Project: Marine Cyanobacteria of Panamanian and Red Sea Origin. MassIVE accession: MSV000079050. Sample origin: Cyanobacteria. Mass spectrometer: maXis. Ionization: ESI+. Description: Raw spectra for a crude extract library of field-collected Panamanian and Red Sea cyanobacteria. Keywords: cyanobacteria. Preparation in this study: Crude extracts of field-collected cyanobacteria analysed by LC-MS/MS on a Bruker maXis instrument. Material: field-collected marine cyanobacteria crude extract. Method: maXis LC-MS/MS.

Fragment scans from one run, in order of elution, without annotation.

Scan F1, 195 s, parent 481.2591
strong (>30%): 481.262
medium (5-30%): 158.026 341.068
weak (<5%): 253.101 343.036

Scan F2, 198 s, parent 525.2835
strong (>30%): 525.286
medium (5-30%): 123.043 240.115 271.122 337.139 341.157 462.438

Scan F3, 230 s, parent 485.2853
strong (>30%): 124.051 153.086 158.081 196.076 227.181 250.125 255.118 267.103 277.188 305.135 319.247 320.242 337.254 338.254 351.158 355.266 407.177 412.289 413.275 430.292 448.311 463.281 466.318 467.322 470.286 471.298 481.255 482.286

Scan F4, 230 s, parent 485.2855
strong (>30%): 158.082 161.091 185.200 209.075 213.163 215.105 219.134 242.082 309.176 319.239 337.252 358.113 359.677 412.287 413.262 431.295 448.311 466.315 467.332 470.289 483.558 485.287
medium (5-30%): 100.110 135.079 209.127 227.141 227.186 229.158 254.178 259.104 271.124 320.235 323.113 414.266 430.292 449.319

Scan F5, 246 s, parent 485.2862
strong (>30%): 319.239 337.254 338.255 412.283 430.296 448.306 466.317 485.289
medium (5-30%): 135.115 158.079 184.092 199.147 209.139 213.165 215.172 227.144 227.177 228.144 239.179 245.191 253.193 277.201 281.193 320.241 339.260 355.257 413.273 431.299 440.245 465.205 467.318 468.302 470.286 476.282 482.059 483.256

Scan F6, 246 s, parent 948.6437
strong (>30%): 412.283 488.297
medium (5-30%): 337.242 338.257 413.292 430.298 431.301 448.304 449.307 466.317 483.342 485.369 489.298 504.260 718.448 931.625 932.618 933.642
weak (<5%): 319.239 370.230 414.287 484.347 832.502

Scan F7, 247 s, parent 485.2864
strong (>30%): 319.241 337.255 412.285 413.267 430.293 431.296 448.302 466.314 470.291 483.253 485.291
medium (5-30%): 121.100 147.116 173.098 191.107 209.132 214.163 221.118 224.151 225.012 263.171 267.115 271.112 279.204 295.239 309.216 309.249 321.246 338.255 348.743 413.322 414.277 449.307 467.320 468.322 471.293

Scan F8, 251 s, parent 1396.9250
strong (>30%): 412.285 430.295 448.305 466.316 467.320 931.625 932.629
medium (5-30%): 413.286 431.297 449.309 933.629 1396.936
weak (<5%): 288.101 321.091 337.253 343.858 359.707 369.722 414.288 432.303 450.306 461.337 464.738 468.324 469.323 665.833 931.800 933.204 934.627 935.648

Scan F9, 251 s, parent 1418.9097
strong (>30%): 488.298 489.300 953.607 954.611
medium (5-30%): 412.288 430.296 448.304 466.314 467.317 955.615 969.571 970.577 971.568
weak (<5%): 337.254 413.291 431.297 449.319 470.302 490.307 490.372 504.256 520.241 717.943 718.451 718.927 736.909 931.620 932.625 955.725 956.619 957.638 986.556 1184.772 1416.921 1417.396 1418.903

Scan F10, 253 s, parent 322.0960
strong (>30%): 133.088 146.096 320.100 322.099
medium (5-30%): 101.059 116.144 119.083 131.081 132.077 134.091 135.077 147.104 159.102 160.111 193.091 202.084 240.173 241.171 320.230 320.295
weak (<5%): 144.080 164.142

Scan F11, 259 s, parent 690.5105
strong (>30%): 690.512
medium (5-30%): 112.083 123.079 131.084 137.093 152.104 210.149 211.145 219.138 221.155 223.153 230.149 236.164 247.173 256.213 262.174 267.176 288.195 320.219 326.231 329.170 330.205 337.193 398.721 407.207 462.237 498.362 514.792 563.416 572.728 576.313 594.428 626.454 656.472 674.270 686.403

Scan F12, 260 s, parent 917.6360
strong (>30%): 114.091 142.084 227.175 324.231 338.248 451.318 790.004 917.643
medium (5-30%): 156.106 162.090 185.123 228.183 296.189 312.223 359.760 371.067 452.338 482.404 488.288 562.272 710.295 718.673 790.092
